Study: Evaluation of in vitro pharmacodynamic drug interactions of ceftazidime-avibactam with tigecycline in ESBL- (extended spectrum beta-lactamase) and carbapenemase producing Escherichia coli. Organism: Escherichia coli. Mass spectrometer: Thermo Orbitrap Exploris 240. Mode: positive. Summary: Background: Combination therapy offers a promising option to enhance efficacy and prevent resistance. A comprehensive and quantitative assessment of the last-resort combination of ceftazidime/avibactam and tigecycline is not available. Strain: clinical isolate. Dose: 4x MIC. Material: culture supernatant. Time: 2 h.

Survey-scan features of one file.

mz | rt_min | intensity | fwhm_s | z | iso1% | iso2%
288.0975 | 2.62 | 7.3e5 | 5 | - | - | -
62.7879 | 2.62 | 6.2e5 | 11 | - | - | -
578.3654 | 2.63 | 3.9e6 | 24 | - | - | -
766.5059 | 2.63 | 3.1e6 | 15 | 1 | 40 | 12
740.4905 | 2.63 | 2.3e6 | 14 | 1 | 44 | -
366.1787 | 2.63 | 1.2e6 | 15 | - | - | -
186.1024 | 2.63 | 6.0e5 | 10 | - | - | -
130.0497 | 2.65 | 1.7e6 | 48 | - | - | -
120.0806 | 2.65 | 1.5e6 | 8 | - | - | -
715.4226 | 2.66 | 1.1e6 | 19 | - | - | -
556.3698 | 2.68 | 3.0e6 | 37 | - | - | -
287.1599 | 2.68 | 2.5e6 | 27 | - | - | -
183.1126 | 2.68 | 1.7e6 | 16 | - | - | -
579.3690 | 2.68 | 1.5e6 | 19 | - | - | -
468.2448 | 2.68 | 1.3e6 | 13 | - | - | -
498.3278 | 2.68 | 9.0e5 | 13 | - | - | -
677.4200 | 2.68 | 6.9e5 | 18 | - | - | -
251.2044 | 2.68 | 6.1e5 | 23 | - | - | -
293.1129 | 2.69 | 3.5e6 | 11 | 1 | 17 | -
245.1792 | 2.69 | 1.7e6 | 4 | - | - | -
243.1701 | 2.69 | 5.7e5 | 49 | - | - | -
229.1182 | 2.71 | 7.2e6 | 13 | 1 | 10 | -
457.2289 | 2.71 | 2.7e6 | 11 | 1 | 23 | -
259.1108 | 2.71 | 1.0e6 | 10 | - | - | -
385.2805 | 2.71 | 9.6e5 | 10 | 1 | 27 | -
70.0638 | 2.72 | 3.2e6 | 20 | - | - | -
643.4380 | 2.72 | 3.0e6 | 35 | 1 | 34 | 14
329.2200 | 2.72 | 2.6e6 | 12 | - | - | -
169.1334 | 2.72 | 9.1e5 | 15 | - | - | -
627.3701 | 2.72 | 7.7e5 | 10 | - | - | -
530.3179 | 2.72 | 6.0e5 | 20 | - | - | -
798.4594 | 2.72 | 5.9e5 | 27 | - | - | -
254.1172 | 2.74 | 9.5e5 | 33 | - | - | -
557.3734 | 2.74 | 8.9e5 | 35 | - | - | -
121.0759 | 2.74 | 7.0e5 | 6 | - | - | -
300.1551 | 2.76 | 1.9e6 | 17 | 1 | 19 | -
653.3860 | 2.76 | 6.5e5 | 19 | 1 | 42 | -
521.2236 | 2.77 | 1.2e6 | 8 | - | - | -
166.0722 | 2.77 | 1.1e6 | 6 | - | - | -
326.1707 | 2.80 | 1.6e6 | 20 | 1 | 23 | -
245.1494 | 2.80 | 1.4e6 | 25 | 1 | 16 | -
594.3851 | 2.80 | 9.1e5 | 9 | - | - | -
578.3180 | 2.80 | 8.3e5 | 11 | - | - | -
687.4096 | 2.80 | 6.4e5 | 14 | 1 | 36 | -
360.1953 | 2.82 | 5.6e6 | 12 | 1 | 20 | -
120.0806 | 2.82 | 1.8e6 | 8 | - | - | -
253.1572 | 2.82 | 1.6e6 | 39 | - | - | -
61.0395 | 2.82 | 1.5e6 | 7 | - | - | -
539.3181 | 2.82 | 1.2e6 | 21 | 1 | 29 | -
180.1494 | 2.82 | 8.8e5 | 7 | - | - | -
251.1612 | 2.82 | 7.7e5 | 33 | - | - | -
228.4187 | 2.82 | 7.1e5 | 8 | - | - | -
252.1474 | 2.83 | 3.5e6 | 33 | - | - | -
251.1420 | 2.83 | 2.0e6 | 31 | - | - | -
247.1188 | 2.83 | 1.8e6 | 18 | - | - | -
251.1431 | 2.83 | 1.6e6 | 18 | - | - | -
62.7879 | 2.83 | 6.2e5 | 15 | - | - | -
554.3178 | 2.83 | 5.9e5 | 25 | - | - | -
210.1123 | 2.83 | 5.7e5 | 12 | - | - | -
229.1470 | 2.85 | 1.1e6 | 33 | - | - | -
280.1672 | 2.85 | 7.8e5 | 5 | - | - | -
307.1111 | 2.85 | 7.1e5 | 7 | - | - | -
251.1567 | 2.86 | 2.2e6 | 28 | - | - | -
156.1130 | 2.86 | 1.0e6 | 8 | - | - | -
749.4067 | 2.86 | 8.4e5 | 13 | 1 | 57 | -
306.1082 | 2.88 | 1.9e6 | 6 | - | - | -
124.0391 | 2.88 | 1.3e6 | 19 | - | - | -
288.0976 | 2.88 | 8.5e5 | 6 | - | - | -
272.1391 | 2.88 | 7.4e5 | 14 | - | - | -
554.2815 | 2.88 | 6.9e5 | 16 | - | - | -
558.3278 | 2.91 | 1.9e6 | 21 | 1 | 35 | -
164.0705 | 2.91 | 8.5e5 | 10 | - | - | -
151.0864 | 2.91 | 6.7e5 | 12 | - | - | -
253.1538 | 2.91 | 5.8e5 | 10 | - | - | -
721.3869 | 2.93 | 1.7e6 | 14 | 1 | 43 | -
351.2104 | 2.96 | 1.1e6 | 13 | - | - | -
741.4283 | 2.96 | 8.4e5 | 10 | 1 | 56 | 35
562.3340 | 2.96 | 6.3e5 | 24 | - | - | -
219.1126 | 2.96 | 6.1e5 | 11 | - | - | -
408.2491 | 2.97 | 7.2e6 | 12 | 1 | 22 | 3
240.1018 | 2.97 | 6.5e6 | 11 | 1 | 16 | -
644.3757 | 2.97 | 1.9e6 | 8 | 1 | 31 | -
701.4071 | 2.97 | 1.6e6 | 16 | 1 | 42 | -
699.3910 | 2.97 | 9.9e5 | 21 | 1 | 37 | -
719.4325 | 2.97 | 6.7e5 | 13 | - | - | -
128.0705 | 2.99 | 9.7e5 | 28 | - | - | -
721.4489 | 2.99 | 9.2e5 | 10 | - | - | -
147.1127 | 2.99 | 8.3e5 | 49 | - | - | -
245.1283 | 3.00 | 1.4e6 | 10 | - | - | -
265.1470 | 3.00 | 9.1e5 | 13 | - | - | -
350.2072 | 3.02 | 5.6e6 | 13 | - | - | -
70.0650 | 3.02 | 3.7e6 | 6 | - | - | -
120.0807 | 3.02 | 3.4e6 | 20 | 1 | 9 | -
85.0759 | 3.02 | 1.3e6 | 8 | - | - | -
261.0902 | 3.04 | 4.4e6 | 18 | 1 | 13 | -
445.3017 | 3.04 | 2.4e6 | 12 | 1 | 24 | -
622.3802 | 3.04 | 2.1e6 | 11 | 1 | 34 | -
378.2133 | 3.04 | 1.2e6 | 22 | - | - | -
521.1728 | 3.04 | 1.1e6 | 10 | 1 | 29 | -
735.3914 | 3.04 | 1.0e6 | 12 | 1 | 42 | -
513.2678 | 3.04 | 9.0e5 | 13 | - | - | -
580.3701 | 3.04 | 8.8e5 | 14 | 1 | 43 | -
416.2153 | 3.04 | 8.0e5 | 10 | - | - | -
235.1439 | 3.04 | 7.8e5 | 14 | - | - | -
658.3787 | 3.04 | 7.5e5 | 8 | - | - | -
624.3966 | 3.04 | 7.3e5 | 10 | 1 | 36 | -
189.1021 | 3.04 | 7.2e5 | 11 | - | - | -
266.1511 | 3.04 | 6.8e5 | 12 | - | - | -
285.1343 | 3.05 | 3.8e6 | 19 | 1 | 17 | -
525.2702 | 3.05 | 2.6e6 | 15 | 1 | 31 | -
362.2109 | 3.05 | 9.2e5 | 12 | - | - | -
206.1174 | 3.05 | 8.8e5 | 12 | - | - | -
358.1429 | 3.05 | 6.5e5 | 23 | - | - | -
607.3806 | 3.07 | 9.6e5 | 21 | 1 | 34 | -
209.1283 | 3.07 | 8.7e5 | 21 | 1 | 16 | -
560.3646 | 3.07 | 5.9e5 | 34 | - | - | -
635.4119 | 3.07 | 5.9e5 | 11 | - | - | -
231.1622 | 3.08 | 1.5e6 | 25 | - | - | -
556.3334 | 3.08 | 1.1e6 | 24 | - | - | -
229.1481 | 3.10 | 1.3e6 | 26 | - | - | -
342.2133 | 3.13 | 1.6e6 | 14 | 1 | 25 | -
425.2756 | 3.13 | 5.7e5 | 20 | - | - | -
287.1711 | 3.14 | 4.2e6 | 10 | 1 | 13 | -
396.1950 | 3.14 | 1.9e6 | 12 | 1 | 22 | -
733.3776 | 3.14 | 5.8e5 | 12 | - | - | -
104.0527 | 3.16 | 1.2e6 | 7 | - | - | -
429.2817 | 3.16 | 1.0e6 | 16 | 1 | 35 | 28
227.1252 | 3.16 | 8.3e5 | 9 | - | - | -
415.2548 | 3.17 | 1.7e6 | 71 | 1 | 26 | -
273.1442 | 3.17 | 6.5e5 | 34 | - | - | -
229.1469 | 3.19 | 1.2e6 | 21 | - | - | -
542.3546 | 3.19 | 6.0e5 | 14 | 1 | 32 | -
72.0806 | 3.21 | 7.6e6 | 20 | - | - | -
619.3440 | 3.21 | 1.0e6 | 15 | 1 | 32 | -
229.1642 | 3.21 | 6.4e5 | 31 | - | - | -
487.3124 | 3.24 | 1.2e6 | 21 | - | - | -
654.3484 | 3.24 | 6.8e5 | 14 | - | - | -
165.1021 | 3.25 | 6.3e5 | 17 | - | - | -
104.0528 | 3.27 | 1.2e6 | 10 | - | - | -
313.1545 | 3.28 | 1.1e6 | 10 | - | - | -
231.1585 | 3.28 | 8.8e5 | 38 | - | - | -
362.1531 | 3.28 | 5.8e5 | 11 | - | - | -
231.1620 | 3.30 | 2.0e6 | 11 | - | - | -
641.4225 | 3.30 | 9.6e5 | 21 | - | - | -
84.0806 | 3.30 | 8.9e5 | 20 | - | - | -
185.1283 | 3.31 | 1.4e6 | 16 | 1 | 14 | -
556.3699 | 3.35 | 3.3e6 | 16 | 1 | 34 | -
227.1753 | 3.35 | 1.2e6 | 17 | - | - | -
655.4382 | 3.35 | 6.4e5 | 12 | 1 | 40 | -
90.0548 | 3.36 | 2.7e6 | 11 | 1 | 7 | -
346.2334 | 3.36 | 2.0e6 | 25 | - | - | -
249.0902 | 3.36 | 1.2e6 | 20 | - | - | -
417.2164 | 3.36 | 1.0e6 | 20 | - | - | -
724.3534 | 3.36 | 8.6e5 | 9 | 1 | 34 | -
186.0872 | 3.38 | 5.0e6 | 8 | 1 | 7 | -
305.1492 | 3.38 | 1.7e6 | 15 | 1 | 25 | -
266.0439 | 3.38 | 8.3e5 | 10 | - | - | -
726.3693 | 3.41 | 1.4e6 | 9 | 1 | 42 | -
459.2598 | 3.42 | 3.5e6 | 49 | - | - | -
643.4382 | 3.42 | 2.6e6 | 21 | - | - | -
104.1034 | 3.42 | 6.3e5 | 20 | - | - | -
297.1265 | 3.44 | 6.3e6 | 29 | 1 | 15 | 6
584.3218 | 3.44 | 6.4e5 | 21 | 1 | 50 | -
413.2757 | 3.45 | 3.2e6 | 24 | 1 | 24 | -
104.1215 | 3.45 | 5.8e5 | 16 | - | - | -
231.1238 | 3.47 | 7.5e5 | 8 | - | - | -
104.1102 | 3.47 | 7.1e5 | 8 | - | - | -
130.0497 | 3.48 | 1.7e6 | 74 | - | - | -
445.3019 | 3.48 | 1.2e6 | 17 | - | - | -
644.4416 | 3.48 | 1.1e6 | 17 | 1 | 26 | -
619.4745 | 3.48 | 9.3e5 | 10 | - | - | -
105.1039 | 3.48 | 7.2e5 | 13 | - | - | -
259.1651 | 3.50 | 1.1e6 | 16 | - | - | -
316.2103 | 3.50 | 7.7e5 | 12 | - | - | -
534.4218 | 3.52 | 1.3e6 | 7 | 1 | 29 | -
548.3919 | 3.52 | 8.3e5 | 13 | - | - | -
435.3539 | 3.52 | 7.6e5 | 8 | - | - | -
552.3503 | 3.52 | 7.0e5 | 12 | - | - | -
316.2347 | 3.52 | 6.1e5 | 6 | - | - | -
437.3695 | 3.53 | 4.2e6 | 8 | 1 | 19 | -
70.0650 | 3.53 | 3.4e6 | 6 | - | - | -
578.3547 | 3.53 | 1.9e6 | 32 | 1 | 34 | -
207.2066 | 3.53 | 9.7e5 | 9 | - | - | -
460.2634 | 3.53 | 9.1e5 | 44 | - | - | -
228.4185 | 3.53 | 7.3e5 | 9 | - | - | -
104.0923 | 3.53 | 6.5e5 | 8 | - | - | -
631.4380 | 3.55 | 7.4e6 | 15 | 1 | 33 | 7
550.3342 | 3.55 | 4.2e6 | 17 | - | - | -
171.1491 | 3.55 | 4.0e6 | 19 | - | - | -
231.2176 | 3.55 | 1.4e6 | 10 | - | - | -
238.1376 | 3.56 | 1.7e6 | 25 | - | - | -
317.2199 | 3.56 | 1.1e6 | 22 | - | - | -
542.3907 | 3.56 | 1.0e6 | 9 | - | - | -
231.1543 | 3.56 | 9.7e5 | 22 | - | - | -
364.1864 | 3.56 | 8.5e5 | 12 | - | - | -
138.0912 | 3.56 | 7.8e5 | 9 | - | - | -
104.1046 | 3.58 | 1.4e6 | 12 | - | - | -
245.1282 | 3.58 | 1.2e6 | 11 | - | - | -
281.0986 | 3.58 | 9.9e5 | 12 | - | - | -
231.1429 | 3.58 | 6.7e5 | 24 | - | - | -
